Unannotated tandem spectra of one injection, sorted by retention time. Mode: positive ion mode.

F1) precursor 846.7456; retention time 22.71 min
m/z 265.084 (85); 318.377 (28); 416.463 (64); 547.476 (170); 548.552 (235); 549.344 (158); 550.457 (162); 573.574 (86); 574.370 (364); 575.181 (339); 575.828 (122); 578.425 (61); 600.331 (61); 601.420 (386); 731.634 (27); 811.802 (36); 829.557 (999); 830.201 (613).

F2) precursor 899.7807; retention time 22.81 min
m/z 595.390 (21); 597.327 (28); 598.519 (25); 599.446 (73); 600.462 (167); 601.505 (189); 602.464 (179); 603.368 (30); 604.484 (45); 617.469 (19); 619.387 (22); 621.522 (24); 643.394 (32); 770.672 (17); 864.614 (74); 881.517 (16); 882.623 (999); 883.149 (41).

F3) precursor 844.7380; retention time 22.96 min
m/z 261.189 (13); 313.149 (11); 317.244 (13); 337.224 (12); 339.326 (11); 545.351 (107); 547.426 (375); 549.415 (96); 571.388 (183); 573.409 (306); 573.934 (12); 575.398 (160); 577.475 (21); 599.456 (234); 601.446 (96); 603.583 (17); 809.645 (82); 827.576 (999).

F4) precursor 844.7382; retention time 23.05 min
m/z 261.268 (18); 285.357 (15); 313.275 (23); 337.302 (11); 545.354 (76); 547.335 (319); 549.407 (91); 571.406 (221); 573.414 (246); 575.441 (136); 577.468 (49); 599.456 (255); 601.435 (99); 603.477 (12); 809.594 (107); 827.568 (999).

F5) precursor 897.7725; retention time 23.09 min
m/z 337.274 (12); 575.451 (31); 576.474 (47); 597.435 (51); 598.498 (82); 599.495 (189); 600.444 (312); 601.483 (33); 602.440 (64); 624.364 (14); 862.631 (63); 879.636 (118); 880.610 (999).

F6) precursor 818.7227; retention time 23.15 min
m/z 261.104 (20); 285.216 (21); 313.220 (59); 319.234 (24); 519.378 (262); 521.418 (507); 523.389 (134); 545.404 (628); 547.399 (358); 549.448 (128); 551.439 (30); 573.409 (432); 575.429 (999); 577.398 (252); 601.420 (283); 603.432 (64); 783.561 (151); 801.547 (565).

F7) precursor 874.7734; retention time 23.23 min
m/z 573.386 (19); 574.397 (46); 575.430 (99); 576.388 (137); 577.446 (117); 578.355 (17); 579.591 (18); 599.426 (52); 600.447 (160); 601.501 (125); 602.494 (47); 603.478 (47); 839.651 (64); 856.634 (118); 857.612 (999).

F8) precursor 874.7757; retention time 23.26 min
m/z 573.392 (15); 574.466 (56); 575.447 (106); 576.454 (176); 577.431 (147); 578.470 (15); 579.461 (16); 599.440 (42); 600.449 (130); 601.447 (155); 602.499 (49); 603.507 (56); 838.816 (15); 839.628 (69); 856.652 (102); 857.627 (999).

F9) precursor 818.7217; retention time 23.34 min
m/z 263.159 (37); 313.200 (41); 521.439 (264); 522.498 (72); 523.425 (664); 545.473 (64); 546.479 (150); 547.418 (999); 548.448 (37); 549.405 (401); 574.451 (46); 575.428 (928); 576.455 (234); 577.475 (197); 578.510 (102); 603.434 (72); 802.504 (109); 803.498 (148).

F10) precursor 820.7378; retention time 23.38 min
m/z 263.193 (35); 521.396 (244); 522.400 (23); 523.414 (686); 524.452 (30); 545.421 (35); 546.427 (79); 547.405 (999); 549.424 (338); 551.406 (27); 552.429 (24); 575.433 (896); 576.459 (119); 577.469 (163); 578.465 (76); 603.474 (75); 802.511 (45); 803.491 (143).

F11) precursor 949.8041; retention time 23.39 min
m/z 369.165 (77); 500.449 (37); 600.434 (148); 603.656 (317); 604.516 (176); 626.055 (36); 824.209 (139); 838.366 (154); 932.077 (196); 932.734 (999).

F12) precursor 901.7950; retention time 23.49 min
m/z 574.415 (15); 597.298 (166); 599.594 (64); 600.406 (142); 601.540 (278); 602.413 (288); 603.457 (211); 604.446 (156); 619.414 (62); 621.341 (215); 623.353 (57); 645.403 (194); 647.584 (29); 744.636 (15); 866.540 (61); 883.301 (21); 883.806 (22); 884.656 (999).

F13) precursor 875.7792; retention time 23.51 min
m/z 574.484 (46); 575.441 (51); 576.474 (132); 577.406 (177); 578.410 (128); 580.459 (22); 593.539 (21); 595.435 (32); 597.327 (39); 600.507 (64); 601.444 (134); 602.458 (143); 603.507 (39); 604.558 (54); 619.459 (76); 840.709 (72); 857.903 (50); 858.625 (999).

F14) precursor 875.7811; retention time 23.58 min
m/z 574.445 (25); 575.379 (72); 576.429 (115); 577.460 (134); 578.402 (112); 579.598 (18); 595.508 (27); 599.667 (14); 600.430 (39); 601.452 (146); 602.453 (108); 603.807 (25); 604.492 (24); 619.387 (53); 840.661 (56); 857.651 (15); 858.570 (999); 859.211 (27).

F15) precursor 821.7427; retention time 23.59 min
m/z 263.152 (39); 285.207 (18); 313.233 (18); 521.407 (216); 522.387 (22); 523.404 (679); 524.456 (54); 547.413 (999); 548.409 (97); 549.444 (343); 550.420 (29); 551.485 (23); 574.845 (18); 575.426 (835); 576.467 (87); 577.458 (124); 603.459 (72); 803.474 (109).

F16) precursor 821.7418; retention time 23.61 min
m/z 263.208 (43); 285.220 (18); 313.225 (20); 521.424 (232); 522.405 (21); 523.416 (704); 524.435 (60); 547.389 (999); 547.939 (53); 548.518 (88); 549.411 (357); 550.436 (27); 551.428 (26); 575.445 (865); 576.472 (96); 577.457 (148); 603.449 (62); 803.560 (144).

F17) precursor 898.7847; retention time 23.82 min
m/z 337.183 (12); 339.268 (15); 575.427 (11); 599.440 (444); 601.409 (468); 603.461 (50); 625.412 (11); 863.654 (81); 881.607 (999).

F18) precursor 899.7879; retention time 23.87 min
m/z 337.264 (10); 339.179 (18); 599.427 (215); 600.489 (326); 601.484 (249); 602.475 (344); 603.422 (21); 604.451 (33); 784.566 (13); 798.306 (13); 863.692 (13); 864.666 (68); 881.698 (206); 882.636 (999).

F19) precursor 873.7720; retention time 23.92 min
m/z 313.163 (10); 573.445 (41); 574.398 (76); 575.482 (144); 576.443 (243); 577.518 (14); 578.524 (28); 599.470 (132); 600.468 (215); 601.522 (28); 602.524 (74); 838.618 (64); 855.675 (77); 856.627 (999).

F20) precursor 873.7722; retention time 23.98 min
m/z 573.441 (30); 574.416 (63); 575.445 (117); 576.474 (199); 577.513 (15); 578.459 (22); 599.480 (97); 600.467 (209); 601.437 (21); 602.501 (50); 838.664 (65); 856.580 (999).

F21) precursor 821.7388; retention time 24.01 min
m/z 263.162 (42); 313.272 (32); 521.395 (181); 522.453 (42); 523.434 (691); 524.410 (115); 547.440 (999); 548.427 (183); 549.412 (297); 550.459 (52); 551.409 (40); 575.408 (859); 576.467 (155); 577.489 (180); 578.414 (28); 603.493 (53); 803.433 (85); 804.597 (24).

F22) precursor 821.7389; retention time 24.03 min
m/z 263.183 (45); 285.223 (27); 521.463 (202); 522.422 (71); 523.438 (706); 524.438 (183); 547.416 (999); 548.461 (318); 549.442 (314); 550.471 (90); 551.441 (43); 575.424 (831); 576.449 (246); 577.461 (200); 578.484 (55); 603.470 (61); 803.428 (95); 804.527 (40).

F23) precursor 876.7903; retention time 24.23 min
m/z 246.174 (17); 314.320 (14); 449.473 (15); 575.401 (63); 576.510 (311); 577.476 (371); 578.481 (184); 579.478 (293); 601.499 (123); 602.509 (507); 603.458 (383); 604.486 (50); 605.368 (44); 747.677 (11); 841.663 (114); 859.590 (999); 860.214 (26).

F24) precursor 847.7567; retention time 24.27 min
m/z 547.371 (116); 548.429 (213); 549.445 (291); 550.416 (446); 551.474 (61); 552.425 (117); 573.440 (419); 574.430 (999); 575.508 (317); 576.468 (709); 577.470 (104); 578.487 (182); 601.470 (67); 602.405 (249); 603.470 (50); 604.470 (34); 812.586 (128); 830.575 (821).

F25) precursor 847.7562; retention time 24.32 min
m/z 313.247 (67); 314.307 (69); 547.443 (99); 548.384 (147); 549.453 (219); 550.511 (374); 551.332 (43); 552.379 (170); 573.471 (467); 574.477 (999); 575.656 (253); 576.443 (614); 577.400 (68); 578.458 (153); 601.542 (60); 602.660 (119); 812.789 (210); 830.635 (546).

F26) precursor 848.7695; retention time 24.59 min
m/z 263.154 (18); 313.180 (26); 549.349 (167); 551.397 (365); 574.826 (23); 575.442 (999); 577.490 (191); 603.476 (25); 813.713 (18); 831.507 (82).

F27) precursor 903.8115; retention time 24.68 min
m/z 339.001 (22); 340.367 (23); 575.517 (17); 577.574 (20); 599.388 (36); 601.482 (150); 602.475 (538); 603.494 (902); 604.495 (713); 605.482 (320); 606.486 (181); 621.369 (63); 630.739 (21); 647.417 (62); 867.740 (20); 868.649 (131); 885.740 (93); 886.668 (999).

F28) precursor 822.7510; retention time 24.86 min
m/z 523.430 (330); 548.758 (13); 549.393 (999); 551.409 (261); 577.453 (399); 805.505 (71).

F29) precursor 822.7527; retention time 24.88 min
m/z 523.403 (297); 549.395 (999); 551.384 (233); 551.948 (11); 576.951 (16); 577.454 (384); 805.493 (57).

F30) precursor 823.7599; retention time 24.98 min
m/z 241.092 (39); 272.265 (16); 523.445 (189); 524.380 (398); 549.521 (801); 550.338 (999); 551.326 (299); 552.539 (247); 577.587 (246); 578.631 (444); 740.023 (70); 764.050 (18); 806.147 (73); 806.677 (88).

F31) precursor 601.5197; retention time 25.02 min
m/z 149.095 (186); 161.126 (178); 163.194 (181); 175.085 (176); 177.106 (195); 189.088 (130); 245.198 (353); 247.196 (263); 263.194 (723); 265.186 (922); 319.219 (999); 321.178 (183); 337.151 (265); 339.221 (526); 509.380 (257); 527.441 (525); 545.472 (475); 583.453 (144).

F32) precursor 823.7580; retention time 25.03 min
m/z 523.464 (79); 524.181 (230); 524.690 (179); 549.478 (853); 550.557 (999); 551.517 (171); 552.323 (198); 552.990 (57); 577.416 (161); 578.553 (559); 806.093 (57).

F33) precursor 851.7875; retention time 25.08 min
m/z 551.497 (473); 552.300 (999); 553.558 (565); 575.581 (136); 577.479 (964); 578.574 (744); 580.717 (565).

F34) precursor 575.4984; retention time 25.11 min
m/z 135.115 (133); 147.111 (87); 149.183 (180); 161.088 (130); 163.097 (148); 175.115 (168); 177.150 (115); 189.155 (120); 237.161 (130); 239.000 (204); 245.174 (304); 263.191 (604); 265.175 (139); 301.246 (104); 313.190 (460); 319.212 (999); 339.255 (89); 501.359 (230).

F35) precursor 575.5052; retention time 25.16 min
m/z 135.070 (132); 147.057 (83); 149.099 (159); 161.105 (104); 163.080 (169); 175.122 (174); 177.201 (104); 189.072 (91); 237.230 (97); 239.081 (284); 245.150 (254); 263.212 (616); 265.207 (152); 301.171 (111); 313.212 (415); 319.216 (999); 339.246 (99); 501.426 (297).

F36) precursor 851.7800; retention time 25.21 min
m/z 313.271 (173); 315.312 (32); 320.345 (146); 321.684 (32); 380.275 (283); 549.237 (234); 551.736 (189); 552.545 (382); 554.568 (194); 576.657 (644); 577.528 (999); 578.555 (290); 579.589 (90); 594.608 (497); 607.788 (199).

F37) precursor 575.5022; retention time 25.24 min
m/z 135.165 (107); 147.126 (108); 149.105 (149); 161.105 (127); 163.109 (198); 175.136 (166); 177.143 (138); 189.192 (107); 237.233 (150); 239.122 (250); 245.182 (309); 263.195 (793); 265.171 (151); 301.236 (113); 313.241 (500); 319.234 (999); 339.260 (115); 501.431 (292).

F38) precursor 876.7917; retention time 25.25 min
m/z 246.128 (10); 313.333 (15); 340.189 (16); 575.482 (104); 576.475 (327); 577.487 (650); 578.473 (298); 579.455 (315); 601.499 (129); 602.450 (485); 603.464 (807); 604.504 (32); 605.437 (40); 841.619 (167); 859.577 (999).

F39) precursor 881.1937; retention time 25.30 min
m/z 575.318 (86); 576.402 (188); 577.325 (31); 578.484 (111); 579.590 (21); 597.422 (399); 598.408 (639); 599.421 (364); 600.453 (419); 601.538 (65); 602.494 (143); 603.284 (20); 603.795 (30); 605.642 (21); 623.427 (338); 624.462 (999); 625.620 (64); 626.476 (56).

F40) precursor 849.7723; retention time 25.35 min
m/z 263.168 (20); 313.040 (27); 549.392 (107); 550.457 (120); 551.428 (266); 552.433 (375); 574.945 (22); 575.492 (584); 576.477 (999); 577.476 (93); 578.490 (146); 603.477 (15); 604.593 (38); 814.621 (17); 832.496 (90).

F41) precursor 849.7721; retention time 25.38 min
m/z 245.300 (11); 263.298 (11); 313.293 (14); 548.378 (12); 549.382 (116); 550.506 (125); 551.513 (318); 552.440 (327); 574.815 (17); 575.467 (775); 576.452 (999); 577.521 (136); 578.471 (147); 603.521 (17); 604.158 (16); 604.671 (25); 814.709 (27); 832.471 (98).

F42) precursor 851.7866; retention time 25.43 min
m/z 495.275 (93); 549.013 (39); 551.364 (247); 552.015 (104); 552.572 (210); 553.610 (107); 576.933 (409); 577.709 (470); 578.651 (999); 606.705 (118); 623.832 (49); 816.820 (58).

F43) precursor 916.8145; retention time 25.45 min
m/z 340.237 (118); 542.329 (127); 546.816 (194); 574.455 (59); 585.455 (48); 616.455 (53); 618.864 (112); 870.727 (55); 881.720 (281); 899.279 (715); 899.837 (999).

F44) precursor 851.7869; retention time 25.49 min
m/z 319.909 (11); 504.784 (15); 549.257 (13); 550.485 (73); 551.487 (234); 552.547 (378); 553.618 (15); 577.533 (526); 578.484 (999); 579.705 (40); 623.669 (13); 834.575 (117); 835.152 (24).

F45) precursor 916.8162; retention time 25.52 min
m/z 337.402 (47); 364.232 (29); 515.818 (18); 590.727 (13); 601.713 (62); 602.325 (36); 603.561 (152); 616.737 (103); 617.570 (135); 619.545 (77); 633.048 (31); 726.675 (40); 801.507 (32); 881.588 (61); 898.867 (38); 899.666 (999).

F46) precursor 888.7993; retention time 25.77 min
m/z 349.255 (147); 457.537 (93); 527.779 (221); 532.724 (124); 547.289 (326); 556.463 (65); 585.681 (314); 601.566 (70); 602.885 (296); 603.664 (111); 604.602 (305); 605.639 (999); 606.434 (505); 630.787 (177); 631.515 (267); 632.667 (446); 854.173 (88); 870.651 (959).

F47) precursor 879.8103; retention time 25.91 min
m/z 343.098 (21); 443.419 (16); 576.930 (135); 577.549 (191); 578.487 (823); 579.497 (999); 580.367 (604); 581.591 (55); 582.213 (47); 598.998 (50); 603.585 (68); 604.602 (390); 605.462 (837); 606.541 (778); 623.646 (22); 862.123 (260); 862.826 (360).

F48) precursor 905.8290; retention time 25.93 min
m/z 576.545 (39); 577.461 (52); 601.383 (60); 602.425 (60); 603.440 (374); 604.459 (749); 605.515 (999); 606.491 (847); 607.488 (121); 608.596 (77); 621.576 (45); 630.536 (28); 631.577 (103); 632.511 (147); 649.307 (35); 870.702 (47); 887.736 (89); 888.643 (402).

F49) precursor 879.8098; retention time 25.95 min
m/z 316.124 (25); 551.574 (29); 576.511 (129); 577.464 (107); 578.370 (428); 578.874 (220); 579.468 (999); 580.483 (677); 581.529 (92); 582.264 (39); 601.876 (26); 604.438 (127); 605.431 (746); 606.498 (535); 608.138 (30); 844.820 (56); 861.416 (44); 862.558 (346).

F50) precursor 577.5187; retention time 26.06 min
m/z 135.083 (111); 137.126 (65); 149.119 (135); 151.105 (72); 163.190 (49); 165.121 (83); 177.132 (40); 187.110 (25); 221.168 (43); 223.155 (22); 239.073 (266); 247.171 (281); 265.181 (999); 297.300 (36); 303.208 (26); 313.243 (231); 321.172 (141); 503.446 (111).

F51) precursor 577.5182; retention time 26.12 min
m/z 135.089 (120); 137.095 (38); 149.127 (72); 151.058 (79); 153.149 (40); 163.102 (73); 165.072 (80); 177.197 (24); 179.110 (25); 191.159 (21); 221.124 (43); 239.035 (276); 247.196 (298); 265.201 (999); 297.204 (34); 313.223 (226); 321.162 (141); 503.444 (119).

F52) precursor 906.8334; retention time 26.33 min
m/z 578.495 (202); 579.500 (58); 602.649 (86); 603.640 (236); 604.448 (999); 605.345 (878); 606.590 (628); 607.648 (851); 608.676 (145); 609.821 (151); 624.831 (117); 626.584 (97); 632.408 (104); 633.551 (80); 634.765 (109); 871.960 (147); 889.263 (309); 889.837 (810).

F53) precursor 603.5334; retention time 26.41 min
m/z 149.107 (89); 153.108 (28); 163.094 (92); 165.135 (51); 177.063 (41); 191.104 (34); 245.170 (34); 247.187 (260); 263.184 (50); 265.174 (999); 319.162 (80); 321.241 (136); 323.237 (37); 339.231 (305); 341.333 (43); 511.508 (37); 529.467 (161); 547.509 (35).

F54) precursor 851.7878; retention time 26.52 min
m/z 551.450 (288); 552.441 (316); 577.449 (622); 578.409 (999); 580.539 (12); 833.742 (23); 834.532 (80).

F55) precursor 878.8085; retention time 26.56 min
m/z 551.514 (21); 575.453 (29); 576.477 (61); 577.478 (732); 578.516 (714); 579.464 (999); 580.521 (46); 581.472 (53); 603.437 (119); 604.513 (520); 605.460 (940); 843.670 (15); 860.371 (13); 860.958 (16); 861.584 (309).

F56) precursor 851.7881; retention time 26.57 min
m/z 549.462 (16); 550.644 (14); 551.444 (385); 552.479 (382); 577.450 (778); 578.430 (999); 579.433 (11); 580.586 (10); 833.731 (13); 834.540 (93).

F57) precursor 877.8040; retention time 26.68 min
m/z 575.493 (74); 576.532 (92); 577.474 (756); 578.472 (999); 579.493 (62); 580.523 (91); 602.948 (16); 603.495 (458); 604.464 (727); 605.473 (14); 606.504 (21); 859.484 (36); 860.555 (295).

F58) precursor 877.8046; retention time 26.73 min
m/z 578.596 (999); 580.364 (55); 584.634 (464); 587.408 (123); 593.637 (207); 597.616 (475); 603.733 (279); 604.636 (55); 605.588 (125); 621.415 (547); 860.451 (195).

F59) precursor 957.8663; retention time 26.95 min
m/z 339.091 (41); 396.086 (33); 601.464 (115); 602.654 (143); 619.921 (42); 629.533 (64); 630.698 (71); 632.446 (123); 657.576 (70); 658.664 (647); 659.711 (194); 660.644 (465); 662.778 (31); 672.710 (47); 773.419 (30); 842.762 (30); 922.655 (63); 940.770 (999).

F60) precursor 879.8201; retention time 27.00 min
m/z 549.500 (13); 550.418 (16); 551.519 (98); 552.505 (68); 576.941 (18); 577.463 (750); 578.450 (899); 579.473 (488); 580.445 (572); 597.479 (14); 599.622 (18); 605.466 (818); 606.487 (999); 607.540 (12); 623.497 (19); 861.387 (41); 861.961 (27); 862.713 (220).

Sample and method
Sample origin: Mus musculus
Acquired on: LTQ-FT Thermo Scientific
Material: hepatocyte lipid droplets
Treatment: fasted, normal chow diet
Method: TG positive mode LC-MS, LTQ ion trap
Genotype: wild type
Data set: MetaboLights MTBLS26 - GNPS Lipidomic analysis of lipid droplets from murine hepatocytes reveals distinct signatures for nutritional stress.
